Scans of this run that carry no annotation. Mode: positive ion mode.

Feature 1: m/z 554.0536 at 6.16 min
ProductMz | 176.1074 | 177.1083 | 186.0913 | 187.1445 | 203.1182 | 209.1018 | 215.1387 | 216.1425 | 221.1041 | 221.1283 | 222.1316 | 227.1142 | 228.1158 | 231.1125 | 233.1642 | 239.1143 | 243.1336 | 244.1369 | 249.0976 | 249.1229 | 250.1260 | 261.1595 | 267.1089 | 277.1180 | 338.1437 | 344.1918 | 345.1868 | 356.1557 | 357.1586 | 380.1921 | 390.2004 | 391.2031 | 469.2381 | 473.2387 | 491.2477 | 519.2431
rel_int | 25 | 6 | 5 | 29 | 6 | 6 | 31 | 6 | 6 | 97 | 13 | 100 | 10 | 47 | 9 | 9 | 56 | 5 | 12 | 59 | 8 | 11 | 23 | 23 | 22 | 20 | 6 | 55 | 11 | 14 | 30 | 7 | 25 | 7 | 7 | 5

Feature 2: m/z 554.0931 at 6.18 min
ProductMz | 176.1075 | 187.1436 | 209.1031 | 215.1389 | 221.1028 | 221.1284 | 222.1323 | 227.1136 | 228.1162 | 231.1129 | 233.1645 | 239.1147 | 243.1344 | 249.0971 | 249.1234 | 250.1256 | 261.1595 | 267.1085 | 268.1120 | 277.1174 | 338.1452 | 344.1863 | 345.1880 | 356.1559 | 357.1569 | 380.1921 | 390.2004 | 391.2048 | 469.2397 | 491.2471 | 499.2648 | 506.2196 | 506.5533 | 506.8875 | 507.2223 | 545.2747
rel_int | 19 | 14 | 12 | 24 | 11 | 88 | 10 | 100 | 15 | 42 | 12 | 9 | 25 | 15 | 57 | 8 | 8 | 30 | 8 | 24 | 23 | 12 | 8 | 45 | 12 | 13 | 30 | 8 | 32 | 9 | 10 | 11 | 9 | 15 | 11 | 8

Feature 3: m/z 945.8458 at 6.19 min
ProductMz | 163.0595 | 189.1610 | 201.1643 | 215.1792 | 217.1599 | 219.1737 | 245.1881 | 259.2040 | 261.2197 | 273.0591 | 283.2035 | 313.2508 | 327.2673 | 339.0911 | 381.3147 | 382.3145 | 403.3362 | 409.3405 | 410.3457 | 421.3448 | 422.3469 | 423.3611 | 424.3638 | 439.3554 | 440.3585 | 441.3680 | 457.3642 | 458.3699 | 459.3690 | 535.3795 | 553.3865 | 571.3968 | 597.3743 | 615.3862 | 616.3893 | 858.4377
rel_int | 7 | 6 | 6 | 5 | 5 | 10 | 8 | 8 | 6 | 7 | 5 | 8 | 6 | 8 | 14 | 9 | 19 | 9 | 7 | 91 | 35 | 13 | 7 | 100 | 47 | 15 | 22 | 10 | 5 | 11 | 11 | 11 | 14 | 10 | 6 | 5

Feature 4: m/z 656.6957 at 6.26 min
ProductMz | 176.1089 | 187.1447 | 215.1390 | 216.1425 | 221.1284 | 222.1317 | 231.1131 | 232.1149 | 243.1339 | 244.1365 | 249.1231 | 250.1260 | 277.1179 | 278.1213 | 295.1286 | 296.1326 | 316.2007 | 344.1959 | 345.1992 | 362.2062 | 363.2097 | 378.1643 | 390.2007 | 408.2115 | 409.2149 | 463.2527 | 464.2550 | 473.2392 | 491.2485 | 492.2523 | 506.8911 | 507.2241 | 507.5593 | 507.8921 | 509.2592 | 638.3178
rel_int | 7 | 9 | 45 | 5 | 42 | 6 | 95 | 12 | 69 | 11 | 78 | 17 | 85 | 14 | 30 | 10 | 6 | 100 | 25 | 25 | 5 | 6 | 7 | 26 | 9 | 21 | 8 | 5 | 41 | 11 | 7 | 7 | 8 | 5 | 8 | 7

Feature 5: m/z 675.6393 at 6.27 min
ProductMz | 169.0968 | 170.1002 | 201.1247 | 203.1403 | 217.1330 | 229.1177 | 230.1203 | 245.1277 | 282.1801 | 300.1914 | 301.1944 | 302.1849 | 302.1989 | 316.1655 | 317.1708 | 326.1684 | 344.1931 | 345.2050 | 376.1852 | 377.1893 | 388.1490 | 389.1507 | 427.2308 | 447.2575 | 448.2622 | 473.2387 | 474.2435 | 491.2483 | 544.2747 | 545.2801 | 657.3516
rel_int | 9 | 2 | 3 | 5 | 3 | 14 | 3 | 5 | 3 | 100 | 22 | 3 | 3 | 5 | 2 | 4 | 2 | 2 | 14 | 2 | 5 | 3 | 3 | 22 | 6 | 12 | 4 | 3 | 8 | 3 | 2

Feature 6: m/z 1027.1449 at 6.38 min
ProductMz | 227.1746 | 256.1286 | 298.2120 | 299.2151 | 327.2024 | 355.1972 | 356.1998 | 369.2849 | 395.2617 | 397.2791 | 398.2371 | 398.2823 | 426.2327 | 427.2343 | 468.2806 | 525.3004 | 526.3022 | 539.3156 | 581.3635 | 612.3103 | 630.3233 | 631.3256 | 632.3281 | 638.3839 | 652.4017 | 653.4060 | 723.4694 | 729.3917 | 730.3920 | 751.4704 | 752.4722 | 800.4282 | 801.4345 | 822.5059 | 823.5093 | 1008.5839
rel_int | 5 | 3 | 20 | 4 | 5 | 14 | 4 | 8 | 4 | 13 | 2 | 3 | 20 | 7 | 3 | 4 | 2 | 2 | 2 | 3 | 100 | 39 | 8 | 4 | 9 | 3 | 3 | 10 | 4 | 15 | 6 | 4 | 2 | 9 | 7 | 3

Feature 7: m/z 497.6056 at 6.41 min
ProductMz | 153.1289 | 169.1607 | 177.1641 | 184.0724 | 185.1550 | 219.2110 | 220.2134 | 227.1632 | 229.1791 | 230.1833 | 237.2209 | 238.2242 | 241.1814 | 243.1956 | 244.2001 | 245.1739 | 255.2317 | 256.2355 | 259.1907 | 273.2415 | 311.2578 | 312.2624 | 329.2676 | 330.2708 | 331.2799 | 347.2774 | 365.2894
rel_int | 4 | 5 | 4 | 5 | 4 | 53 | 11 | 4 | 34 | 8 | 100 | 12 | 6 | 19 | 4 | 6 | 44 | 9 | 6 | 4 | 49 | 12 | 62 | 13 | 5 | 7 | 7

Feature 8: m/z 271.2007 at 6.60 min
ProductMz | 153.0187 | 169.0629 | 187.0751 | 197.0602 | 198.0646 | 200.0469 | 201.0551 | 211.0398 | 215.0707 | 216.0729 | 225.0555 | 226.0631 | 243.0652 | 244.0700 | 253.0489 | 254.0535
rel_int | 10 | 5 | 5 | 20 | 4 | 4 | 4 | 4 | 69 | 15 | 4 | 4 | 100 | 9 | 33 | 6

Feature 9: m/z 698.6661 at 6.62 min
ProductMz | 212.1030 | 225.1237 | 228.1597 | 229.1199 | 243.1344 | 244.1355 | 246.1461 | 246.1703 | 271.0594 | 272.0607 | 280.1669 | 325.1837 | 326.1711 | 343.1970 | 344.2003 | 345.2047 | 356.2179 | 427.0579 | 429.0358 | 559.5055
rel_int | 22 | 23 | 12 | 8 | 23 | 5 | 11 | 7 | 20 | 7 | 6 | 5 | 14 | 100 | 27 | 8 | 19 | 6 | 6 | 8

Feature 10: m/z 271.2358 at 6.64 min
ProductMz | 153.0185 | 159.0815 | 169.0638 | 187.0747 | 197.0599 | 200.0461 | 201.0534 | 215.0705 | 216.0739 | 225.0549 | 226.0596 | 227.0701 | 229.0495 | 242.0578 | 243.0650 | 244.0692 | 253.0495 | 254.0518
rel_int | 11 | 4 | 11 | 5 | 18 | 4 | 6 | 99 | 13 | 12 | 4 | 5 | 7 | 4 | 100 | 20 | 65 | 6

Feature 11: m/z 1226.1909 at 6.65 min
ProductMz | 239.0918 | 243.0843 | 245.1009 | 253.1051 | 257.1029 | 271.1173 | 275.1135 | 289.1288 | 293.1230 | 303.1459 | 307.1372 | 308.1844 | 321.1538 | 321.1895 | 322.1569 | 385.1447 | 417.1759 | 439.1825 | 440.1847 | 453.1957 | 467.2116 | 468.2180 | 481.2285 | 613.2739 | 1221.9923 | 1222.9941 | 1223.9954
rel_int | 7 | 8 | 8 | 22 | 11 | 26 | 9 | 15 | 17 | 7 | 24 | 6 | 67 | 13 | 6 | 7 | 7 | 21 | 6 | 26 | 6 | 7 | 5 | 5 | 100 | 29 | 13

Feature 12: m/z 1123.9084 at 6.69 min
ProductMz | 161.0806 | 161.1182 | 217.1079 | 239.0906 | 253.1058 | 253.1437 | 255.0860 | 271.1177 | 273.0992 | 289.1264 | 291.1046 | 303.1443 | 321.1539 | 321.1896 | 322.1581 | 322.1942 | 323.1334 | 324.1398 | 329.2708 | 423.3608 | 433.1711 | 481.2268 | 483.2057 | 484.2084
rel_int | 8 | 6 | 5 | 5 | 5 | 5 | 8 | 19 | 8 | 9 | 6 | 12 | 96 | 33 | 13 | 6 | 100 | 21 | 5 | 5 | 6 | 5 | 14 | 8

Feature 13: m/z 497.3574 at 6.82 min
ProductMz | 163.1485 | 219.2128 | 229.1784 | 234.9971 | 237.2218 | 243.1970 | 255.2318 | 256.2364 | 281.1469 | 299.0671 | 311.2575 | 317.0143 | 317.0770 | 318.0799 | 319.0744 | 320.0765 | 329.2673 | 330.2731 | 333.0731 | 334.0696 | 335.0872 | 336.0905 | 337.0819 | 346.1043 | 347.1053 | 374.0980 | 375.1012 | 392.1091 | 393.1086 | 479.1408 | 485.7910
rel_int | 3 | 7 | 3 | 2 | 11 | 5 | 3 | 2 | 3 | 3 | 6 | 2 | 100 | 22 | 9 | 2 | 8 | 3 | 8 | 2 | 33 | 6 | 4 | 11 | 4 | 9 | 3 | 3 | 3 | 2 | 3

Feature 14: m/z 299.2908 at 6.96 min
ProductMz | 238.0622 | 239.0668 | 240.0741 | 243.1024 | 254.0581 | 255.0672 | 256.0692 | 283.0609 | 284.0662 | 285.0717
rel_int | 61 | 16 | 22 | 56 | 16 | 55 | 16 | 100 | 54 | 21

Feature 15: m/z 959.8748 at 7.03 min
ProductMz | 189.1645 | 193.1602 | 201.1651 | 205.1584 | 207.1742 | 208.1777 | 215.1786 | 219.1733 | 233.1895 | 245.1908 | 249.1854 | 255.0856 | 259.2063 | 277.2155 | 305.0863 | 309.1161 | 381.3163 | 399.3259 | 403.3335 | 409.3444 | 421.3444 | 422.3490 | 423.3520 | 439.3561 | 440.3586 | 441.3628 | 457.3656 | 458.3697 | 459.3741 | 579.3635 | 597.3751 | 598.3827 | 615.3859 | 616.3877 | 617.3906 | 633.3947
rel_int | 5 | 5 | 4 | 8 | 11 | 4 | 5 | 4 | 20 | 5 | 6 | 4 | 4 | 4 | 4 | 4 | 7 | 7 | 7 | 9 | 53 | 19 | 6 | 100 | 28 | 7 | 76 | 24 | 6 | 4 | 11 | 6 | 12 | 9 | 4 | 7

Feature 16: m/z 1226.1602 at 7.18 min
ProductMz | 239.0912 | 243.0854 | 245.1004 | 253.1075 | 257.1018 | 271.1171 | 272.1205 | 275.1117 | 289.1267 | 293.1219 | 307.1381 | 308.1408 | 321.1540 | 321.1906 | 322.1580 | 381.1524 | 386.1541 | 389.1430 | 399.1640 | 417.1740 | 425.1631 | 431.1888 | 439.1797 | 440.1819 | 449.1991 | 453.1952 | 454.1982 | 467.2093 | 585.2327 | 591.2643 | 599.2548 | 855.1048 | 1093.5292 | 1221.9955 | 1222.9958 | 1223.9927
rel_int | 10 | 10 | 13 | 38 | 26 | 100 | 17 | 15 | 25 | 20 | 58 | 14 | 74 | 27 | 7 | 11 | 7 | 9 | 11 | 28 | 6 | 19 | 45 | 9 | 6 | 42 | 17 | 23 | 7 | 7 | 7 | 9 | 10 | 88 | 34 | 8

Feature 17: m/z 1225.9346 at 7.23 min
ProductMz | 239.0898 | 253.1031 | 271.1190 | 289.1259 | 307.1376 | 321.1553 | 431.1927 | 439.1861 | 453.1954 | 467.2089 | 1221.9905 | 1222.9971 | 1223.9957
rel_int | 5 | 5 | 6 | 5 | 7 | 14 | 5 | 4 | 5 | 4 | 100 | 38 | 11

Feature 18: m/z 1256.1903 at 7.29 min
ProductMz | 161.0795 | 239.0925 | 243.0862 | 245.1018 | 253.1068 | 257.1017 | 269.1031 | 271.1167 | 272.1206 | 275.1113 | 287.1134 | 289.1271 | 293.1225 | 307.1382 | 308.1431 | 321.1543 | 321.1897 | 322.1569 | 323.1327 | 337.1485 | 338.1509 | 403.1587 | 417.1727 | 431.1906 | 432.1919 | 439.1790 | 440.1822 | 447.1846 | 467.2103 | 467.2459 | 468.2145 | 481.2609 | 483.2065 | 497.2197 | 657.2975 | 1123.5427
rel_int | 11 | 10 | 12 | 14 | 27 | 19 | 12 | 68 | 17 | 22 | 12 | 22 | 18 | 63 | 13 | 100 | 58 | 17 | 9 | 85 | 17 | 8 | 8 | 20 | 8 | 47 | 10 | 9 | 19 | 9 | 9 | 10 | 15 | 11 | 9 | 16

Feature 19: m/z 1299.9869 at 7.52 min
ProductMz | 161.0813 | 171.1387 | 189.1486 | 239.0912 | 257.1024 | 271.1183 | 273.0947 | 275.1105 | 281.1748 | 289.1261 | 293.1223 | 321.1539 | 322.1577 | 323.1325 | 324.1340 | 337.1483 | 338.1526 | 339.1533 | 349.2217 | 415.1581 | 433.1683 | 453.1940 | 455.1759 | 456.1787 | 469.1926 | 483.2049 | 484.2087 | 497.2222 | 498.2235 | 500.2046 | 644.2851 | 659.2725 | 816.4088 | 878.0948 | 878.7686 | 1168.5698
rel_int | 7 | 9 | 15 | 6 | 7 | 10 | 7 | 9 | 5 | 6 | 15 | 53 | 20 | 100 | 14 | 84 | 16 | 6 | 46 | 5 | 6 | 10 | 12 | 6 | 8 | 23 | 8 | 16 | 8 | 5 | 6 | 7 | 9 | 6 | 5 | 6

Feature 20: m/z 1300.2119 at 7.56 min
ProductMz | 171.1391 | 189.1493 | 253.1071 | 255.0861 | 269.1013 | 271.1157 | 273.0966 | 275.1111 | 281.1730 | 287.1112 | 293.1234 | 307.1382 | 309.1203 | 321.1534 | 322.1574 | 323.1324 | 324.1366 | 337.1481 | 338.1508 | 349.2192 | 350.2248 | 453.1957 | 455.1747 | 469.1879 | 483.2041 | 484.2098 | 497.2209 | 499.1987 | 629.2642 | 643.2771 | 659.2714 | 719.3016 | 792.1042 | 1167.5697 | 1267.6218 | 1283.6185
rel_int | 17 | 8 | 9 | 12 | 9 | 12 | 7 | 12 | 8 | 12 | 14 | 7 | 9 | 87 | 11 | 100 | 16 | 87 | 13 | 44 | 8 | 10 | 17 | 7 | 29 | 8 | 19 | 12 | 12 | 9 | 9 | 8 | 8 | 9 | 11 | 8

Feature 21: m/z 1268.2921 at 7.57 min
ProductMz | 161.1177 | 225.1124 | 253.1065 | 257.1010 | 271.1173 | 272.1212 | 285.1308 | 289.1288 | 303.1433 | 307.1386 | 307.1741 | 321.1538 | 321.1905 | 322.1561 | 323.1332 | 323.1618 | 337.1459 | 399.1695 | 400.1657 | 413.1788 | 413.2171 | 431.1891 | 432.1911 | 449.1992 | 455.1727 | 467.2097 | 469.1892 | 481.2266 | 481.2647 | 482.2215 | 627.2869 | 733.1140
rel_int | 7 | 7 | 14 | 7 | 32 | 15 | 6 | 15 | 7 | 31 | 5 | 100 | 32 | 10 | 10 | 9 | 7 | 5 | 5 | 7 | 6 | 6 | 5 | 7 | 5 | 12 | 5 | 7 | 14 | 4 | 6 | 7

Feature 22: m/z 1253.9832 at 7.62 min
ProductMz | 171.1377 | 189.1480 | 239.0909 | 243.0858 | 245.1015 | 253.1069 | 257.1010 | 271.1175 | 272.1203 | 275.1112 | 279.1074 | 289.1281 | 293.1237 | 303.1435 | 307.1380 | 308.1414 | 321.1536 | 322.1569 | 335.2057 | 349.2220 | 381.1531 | 385.1489 | 389.1416 | 399.1630 | 403.1587 | 417.1740 | 425.1653 | 431.1897 | 435.1839 | 439.1797 | 440.1839 | 453.1949 | 454.1997 | 467.2111 | 585.2366 | 613.2673
rel_int | 12 | 15 | 14 | 9 | 10 | 20 | 26 | 67 | 8 | 13 | 7 | 24 | 20 | 6 | 44 | 9 | 100 | 14 | 21 | 14 | 6 | 7 | 7 | 9 | 11 | 11 | 6 | 18 | 6 | 37 | 8 | 43 | 8 | 15 | 7 | 6

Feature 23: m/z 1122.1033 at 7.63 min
ProductMz | 161.0812 | 171.1376 | 177.0761 | 189.1485 | 239.0908 | 245.1019 | 253.1069 | 257.1016 | 271.1172 | 272.1198 | 275.1125 | 281.1747 | 285.1332 | 289.1273 | 293.1225 | 299.1848 | 303.1428 | 307.1375 | 321.1534 | 322.1562 | 335.2039 | 337.1480 | 337.1839 | 349.2214 | 381.1529 | 385.1479 | 399.1640 | 417.1746 | 431.1876 | 432.1925 | 435.1816 | 453.1944 | 467.2101 | 947.4654 | 961.4850 | 1093.5251
rel_int | 8 | 26 | 21 | 17 | 24 | 13 | 26 | 41 | 100 | 19 | 13 | 11 | 8 | 41 | 34 | 6 | 8 | 41 | 96 | 18 | 24 | 10 | 20 | 9 | 11 | 7 | 11 | 11 | 22 | 6 | 6 | 35 | 13 | 10 | 8 | 7

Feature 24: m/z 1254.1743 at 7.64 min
ProductMz | 171.1384 | 189.1490 | 225.0759 | 239.0910 | 243.0860 | 245.1018 | 253.1060 | 257.1022 | 261.0975 | 271.1172 | 272.1203 | 275.1125 | 279.1078 | 289.1277 | 293.1228 | 307.1385 | 308.1411 | 321.1538 | 322.1555 | 335.2057 | 336.2101 | 349.2207 | 381.1529 | 399.1661 | 417.1752 | 425.1635 | 431.1895 | 435.1832 | 439.1798 | 440.1837 | 453.1954 | 454.1978 | 467.2104 | 585.2373 | 599.2538 | 613.2692
rel_int | 8 | 11 | 10 | 20 | 8 | 10 | 14 | 19 | 7 | 58 | 10 | 9 | 8 | 22 | 24 | 38 | 9 | 100 | 20 | 30 | 8 | 12 | 11 | 8 | 11 | 8 | 22 | 7 | 41 | 8 | 48 | 11 | 15 | 8 | 7 | 9

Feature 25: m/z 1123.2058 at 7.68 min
ProductMz | 161.0807 | 161.1174 | 171.1390 | 177.0767 | 239.0917 | 240.0926 | 245.1008 | 253.1074 | 257.1024 | 258.1043 | 269.1029 | 271.1170 | 272.1183 | 275.1114 | 287.1112 | 289.1283 | 301.1269 | 307.1380 | 308.1426 | 321.1537 | 321.1913 | 322.1576 | 322.1932 | 337.1471 | 337.1866 | 338.1532 | 417.1747 | 431.1864 | 437.3396 | 447.1824 | 449.2009 | 455.3496 | 467.2097 | 468.2142 | 483.2048 | 497.2212
rel_int | 16 | 18 | 6 | 11 | 14 | 7 | 15 | 41 | 18 | 12 | 15 | 74 | 8 | 10 | 12 | 36 | 9 | 43 | 15 | 100 | 45 | 16 | 8 | 66 | 7 | 13 | 10 | 17 | 9 | 7 | 8 | 12 | 19 | 10 | 9 | 7

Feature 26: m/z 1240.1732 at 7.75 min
ProductMz | 161.0812 | 161.1178 | 239.0918 | 243.0861 | 245.1016 | 253.1068 | 253.1435 | 257.1014 | 271.1173 | 272.1205 | 275.1119 | 289.1273 | 293.1223 | 303.1427 | 307.1380 | 307.1742 | 308.1425 | 321.1544 | 321.1899 | 322.1573 | 322.1937 | 399.1638 | 403.1578 | 417.1736 | 431.1894 | 439.1801 | 440.1836 | 449.2003 | 453.1944 | 467.2103 | 467.2462 | 468.2136 | 481.2262 | 481.2625 | 599.2514 | 627.2831
rel_int | 3 | 4 | 4 | 5 | 6 | 14 | 3 | 7 | 38 | 6 | 6 | 11 | 5 | 4 | 24 | 3 | 3 | 100 | 29 | 15 | 5 | 3 | 3 | 4 | 11 | 24 | 5 | 4 | 4 | 11 | 3 | 3 | 6 | 6 | 4 | 4

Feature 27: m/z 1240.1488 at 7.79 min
ProductMz | 161.0811 | 161.1173 | 225.0753 | 239.0909 | 243.0861 | 245.1019 | 253.1069 | 253.1430 | 257.1016 | 261.0968 | 271.1175 | 272.1204 | 275.1124 | 289.1278 | 293.1230 | 303.1434 | 307.1385 | 308.1414 | 321.1544 | 321.1906 | 322.1576 | 322.1933 | 403.1594 | 417.1738 | 431.1895 | 439.1798 | 440.1827 | 449.2004 | 453.1938 | 467.2110 | 467.2475 | 468.2142 | 481.2267 | 481.2628 | 599.2525 | 627.2849
rel_int | 4 | 4 | 3 | 5 | 5 | 4 | 15 | 3 | 8 | 3 | 43 | 7 | 7 | 13 | 5 | 5 | 28 | 5 | 100 | 30 | 15 | 5 | 4 | 3 | 12 | 21 | 5 | 3 | 4 | 13 | 4 | 3 | 7 | 6 | 4 | 3

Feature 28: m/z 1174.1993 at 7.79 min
ProductMz | 239.0914 | 245.1024 | 253.1062 | 257.1007 | 271.1172 | 272.1223 | 275.1126 | 289.1272 | 303.1431 | 307.1387 | 308.1418 | 321.1540 | 321.1902 | 322.1574 | 322.1935 | 323.1612 | 399.1647 | 403.1568 | 413.1763 | 417.1741 | 431.1900 | 432.1911 | 439.1798 | 440.1822 | 449.2018 | 453.1946 | 463.2163 | 467.2100 | 467.2465 | 468.2135 | 481.2280 | 481.2610 | 482.2694 | 599.2532 | 627.2843 | 641.2980
rel_int | 3 | 5 | 13 | 7 | 51 | 6 | 6 | 15 | 7 | 20 | 5 | 100 | 28 | 13 | 4 | 3 | 3 | 5 | 3 | 4 | 15 | 4 | 11 | 3 | 6 | 5 | 3 | 14 | 3 | 3 | 6 | 8 | 3 | 3 | 5 | 4

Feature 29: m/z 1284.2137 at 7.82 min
ProductMz | 161.0802 | 171.1381 | 189.1483 | 239.0915 | 243.0862 | 245.1028 | 253.1069 | 257.1021 | 271.1170 | 272.1200 | 275.1115 | 281.1749 | 289.1273 | 293.1227 | 295.1001 | 303.1429 | 321.1540 | 322.1568 | 323.1331 | 324.1360 | 337.1494 | 349.2213 | 350.2246 | 431.1897 | 453.1949 | 454.1986 | 455.1748 | 456.1778 | 481.2252 | 482.2279 | 483.2058 | 484.2077 | 509.2948 | 615.2456 | 643.2797 | 644.2833
rel_int | 4 | 6 | 9 | 4 | 3 | 2 | 6 | 5 | 14 | 3 | 7 | 4 | 3 | 8 | 2 | 5 | 100 | 17 | 62 | 11 | 3 | 25 | 6 | 3 | 5 | 2 | 11 | 4 | 8 | 3 | 22 | 7 | 3 | 3 | 4 | 2

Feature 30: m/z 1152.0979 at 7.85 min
ProductMz | 161.0796 | 171.1377 | 189.1490 | 239.0938 | 255.0860 | 271.1169 | 272.1185 | 273.0961 | 281.1740 | 285.1339 | 289.1261 | 303.1439 | 321.1538 | 322.1567 | 323.1327 | 324.1358 | 325.1375 | 349.2206 | 350.2250 | 413.1811 | 415.1559 | 431.1863 | 433.1696 | 447.1797 | 481.2273 | 483.2051 | 484.2104 | 801.4082 | 819.4276 | 927.4958 | 933.4507 | 947.4601 | 963.4609 | 1000.3095 | 1107.5455 | 1137.5460
rel_int | 7 | 24 | 15 | 4 | 4 | 24 | 4 | 6 | 5 | 3 | 7 | 6 | 100 | 14 | 59 | 16 | 3 | 26 | 5 | 3 | 7 | 5 | 4 | 4 | 7 | 14 | 6 | 4 | 4 | 3 | 4 | 3 | 3 | 3 | 4 | 4

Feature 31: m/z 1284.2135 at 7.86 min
ProductMz | 161.0814 | 171.1381 | 189.1483 | 225.0751 | 239.0936 | 243.0861 | 257.1011 | 271.1176 | 273.0955 | 275.1114 | 279.1061 | 281.1715 | 293.1214 | 303.1429 | 307.1361 | 309.1180 | 321.1537 | 322.1555 | 323.1328 | 324.1371 | 337.1488 | 339.1643 | 349.2213 | 350.2245 | 431.1886 | 435.1857 | 439.1778 | 453.1944 | 455.1750 | 481.2260 | 483.2055 | 484.2097 | 509.2952 | 615.2484 | 643.2760 | 955.4380
rel_int | 7 | 9 | 16 | 4 | 6 | 6 | 9 | 18 | 4 | 12 | 3 | 5 | 13 | 9 | 9 | 3 | 100 | 16 | 64 | 8 | 12 | 4 | 36 | 8 | 4 | 4 | 6 | 6 | 14 | 5 | 29 | 7 | 5 | 4 | 5 | 4

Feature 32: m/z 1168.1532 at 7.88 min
ProductMz | 171.1381 | 177.0794 | 189.1485 | 239.0909 | 245.1016 | 253.1060 | 269.1004 | 271.1180 | 281.1712 | 287.1108 | 289.1272 | 305.1248 | 307.1383 | 319.1383 | 321.1532 | 322.1572 | 323.1328 | 324.1360 | 337.1480 | 338.1518 | 349.2207 | 415.1607 | 429.1745 | 433.1710 | 483.2078 | 497.2183 | 859.9535 | 860.2063 | 903.7931 | 904.1254 | 991.4901 | 1007.4832 | 1090.5426 | 1151.5717
rel_int | 15 | 8 | 23 | 6 | 7 | 11 | 12 | 23 | 6 | 8 | 13 | 7 | 7 | 6 | 52 | 12 | 100 | 16 | 59 | 13 | 28 | 6 | 5 | 6 | 16 | 6 | 7 | 6 | 9 | 7 | 6 | 6 | 6 | 7

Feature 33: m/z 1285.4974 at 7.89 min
ProductMz | 161.0788 | 171.1387 | 189.1486 | 243.0858 | 245.1010 | 253.1074 | 257.1015 | 261.0968 | 271.1175 | 272.1197 | 273.0939 | 275.1111 | 279.1068 | 281.1747 | 287.1117 | 289.1276 | 293.1223 | 307.1382 | 308.1417 | 309.1162 | 321.1542 | 322.1572 | 323.1336 | 324.1365 | 335.2075 | 337.1486 | 338.1523 | 349.2213 | 350.2226 | 439.1802 | 447.1860 | 455.1755 | 467.2096 | 469.1893 | 483.2051 | 615.2491
rel_int | 10 | 11 | 15 | 11 | 7 | 12 | 10 | 9 | 43 | 7 | 10 | 7 | 7 | 7 | 12 | 13 | 10 | 32 | 7 | 12 | 38 | 10 | 100 | 15 | 11 | 57 | 13 | 28 | 7 | 17 | 9 | 11 | 11 | 18 | 35 | 10

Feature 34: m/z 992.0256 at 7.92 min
ProductMz | 161.0810 | 171.1376 | 189.0757 | 189.1488 | 197.0787 | 215.0910 | 217.1089 | 253.1043 | 255.0854 | 271.1166 | 272.1202 | 273.0978 | 281.1741 | 282.1789 | 285.1306 | 287.1120 | 289.1258 | 303.1424 | 321.1540 | 322.1571 | 323.1328 | 324.1351 | 331.2104 | 349.2209 | 415.1562 | 433.1692 | 575.2286 | 692.7580 | 830.4418 | 831.4213 | 904.4570 | 904.4840 | 904.7770
rel_int | 11 | 58 | 5 | 19 | 4 | 4 | 5 | 4 | 7 | 23 | 8 | 4 | 9 | 4 | 6 | 6 | 7 | 7 | 100 | 19 | 84 | 12 | 4 | 23 | 8 | 5 | 4 | 5 | 5 | 4 | 5 | 5 | 4

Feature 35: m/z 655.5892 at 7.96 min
ProductMz | 153.1275 | 161.0802 | 171.1378 | 172.1399 | 179.0683 | 189.1480 | 190.1513 | 195.0655 | 209.0801 | 213.0773 | 221.0804 | 239.0908 | 245.1022 | 253.1071 | 254.1107 | 257.1017 | 271.1173 | 272.1201 | 275.1114 | 281.1748 | 285.1325 | 289.1275 | 307.1377 | 308.1420 | 321.1525 | 325.1951 | 335.2047 | 417.1738 | 441.2248
rel_int | 6 | 11 | 100 | 7 | 7 | 27 | 6 | 6 | 27 | 7 | 8 | 23 | 12 | 55 | 10 | 26 | 85 | 19 | 8 | 9 | 6 | 19 | 21 | 7 | 12 | 5 | 5 | 6 | 7

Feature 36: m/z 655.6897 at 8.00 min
ProductMz | 153.1300 | 161.0815 | 171.1379 | 172.1406 | 177.0759 | 179.0699 | 183.0644 | 189.1488 | 190.1503 | 193.0860 | 195.0642 | 209.0801 | 213.0757 | 221.0804 | 227.0909 | 239.0907 | 245.1005 | 253.1068 | 254.1116 | 257.1014 | 271.1163 | 272.1216 | 275.1111 | 281.1741 | 289.1270 | 290.1304 | 299.1841 | 307.1378 | 308.1425 | 321.1542 | 335.2078 | 349.2197 | 399.1666 | 417.1728 | 467.2111 | 527.2452
rel_int | 7 | 14 | 89 | 13 | 12 | 8 | 6 | 20 | 13 | 5 | 5 | 32 | 6 | 11 | 5 | 34 | 20 | 63 | 10 | 33 | 100 | 11 | 5 | 17 | 25 | 6 | 7 | 36 | 9 | 12 | 7 | 9 | 7 | 11 | 6 | 5

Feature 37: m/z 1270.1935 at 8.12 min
ProductMz | 171.1381 | 189.1501 | 225.0756 | 239.0906 | 245.1010 | 253.1062 | 257.1023 | 271.1169 | 272.1205 | 275.1127 | 281.1724 | 289.1282 | 293.1219 | 307.1371 | 308.1405 | 309.1164 | 321.1536 | 322.1572 | 323.1329 | 324.1364 | 335.2052 | 349.2213 | 350.2245 | 403.1620 | 417.1750 | 431.1898 | 433.1700 | 439.1801 | 440.1826 | 441.1581 | 453.1946 | 455.1743 | 467.2108 | 469.1904 | 483.2041 | 509.2911
rel_int | 13 | 11 | 10 | 14 | 9 | 32 | 16 | 57 | 8 | 13 | 9 | 22 | 22 | 69 | 10 | 11 | 100 | 14 | 94 | 19 | 9 | 48 | 9 | 10 | 9 | 17 | 9 | 32 | 11 | 9 | 15 | 14 | 19 | 22 | 27 | 9

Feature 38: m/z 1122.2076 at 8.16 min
ProductMz | 171.1385 | 189.1491 | 239.0911 | 245.1008 | 253.1069 | 254.1076 | 257.1013 | 259.1187 | 271.1171 | 272.1203 | 275.1108 | 281.1707 | 285.1326 | 289.1280 | 293.1213 | 303.1427 | 307.1382 | 308.1416 | 321.1538 | 321.1886 | 322.1562 | 323.1315 | 335.2041 | 336.2025 | 349.2217 | 381.1523 | 413.1779 | 417.1732 | 431.1906 | 453.1948 | 467.2099 | 468.2123 | 481.2248 | 809.3729 | 825.3377 | 970.4474
rel_int | 7 | 7 | 13 | 9 | 22 | 5 | 16 | 4 | 51 | 11 | 5 | 5 | 4 | 22 | 13 | 10 | 27 | 7 | 100 | 17 | 13 | 7 | 8 | 4 | 8 | 6 | 5 | 6 | 12 | 9 | 9 | 4 | 4 | 4 | 4 | 4

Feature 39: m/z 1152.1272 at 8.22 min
ProductMz | 161.0803 | 171.1386 | 189.1488 | 239.0909 | 245.1014 | 253.1073 | 269.1007 | 271.1170 | 272.1206 | 287.1107 | 289.1284 | 301.1256 | 303.1407 | 307.1371 | 308.1436 | 321.1542 | 322.1569 | 323.1320 | 337.1484 | 338.1543 | 349.2211 | 350.2244 | 365.2154 | 431.1874 | 432.1914 | 467.2090 | 481.2269 | 483.2055 | 497.2239 | 801.4106 | 961.4806 | 1107.5448 | 1108.5344 | 1121.5614 | 1122.5641 | 1123.5706
rel_int | 9 | 19 | 11 | 11 | 9 | 10 | 7 | 43 | 7 | 12 | 18 | 5 | 4 | 33 | 5 | 100 | 17 | 10 | 55 | 10 | 16 | 4 | 6 | 16 | 5 | 12 | 6 | 8 | 7 | 7 | 8 | 6 | 4 | 22 | 11 | 4

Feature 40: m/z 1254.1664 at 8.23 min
ProductMz | 161.1154 | 171.1367 | 189.1494 | 225.0744 | 239.0922 | 243.0870 | 245.1015 | 253.1049 | 257.1010 | 271.1172 | 272.1215 | 275.1115 | 285.1318 | 289.1277 | 293.1228 | 303.1432 | 307.1384 | 321.1536 | 321.1901 | 322.1562 | 322.1925 | 323.1610 | 349.2218 | 403.1615 | 413.1817 | 417.1732 | 425.1643 | 431.1907 | 439.1796 | 453.1958 | 454.1985 | 467.2115 | 481.2279 | 482.2607 | 613.2677 | 641.2972
rel_int | 4 | 4 | 5 | 4 | 5 | 5 | 6 | 7 | 10 | 32 | 6 | 17 | 5 | 6 | 10 | 9 | 13 | 100 | 29 | 13 | 6 | 5 | 4 | 6 | 5 | 5 | 4 | 8 | 4 | 16 | 5 | 6 | 10 | 3 | 7 | 4

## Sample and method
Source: Sorangium cellulosum
Acquired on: maXis 4G
Extract: culture extract
Medium: A medium
Method: auto-MS2
Strain: So ce38
Study: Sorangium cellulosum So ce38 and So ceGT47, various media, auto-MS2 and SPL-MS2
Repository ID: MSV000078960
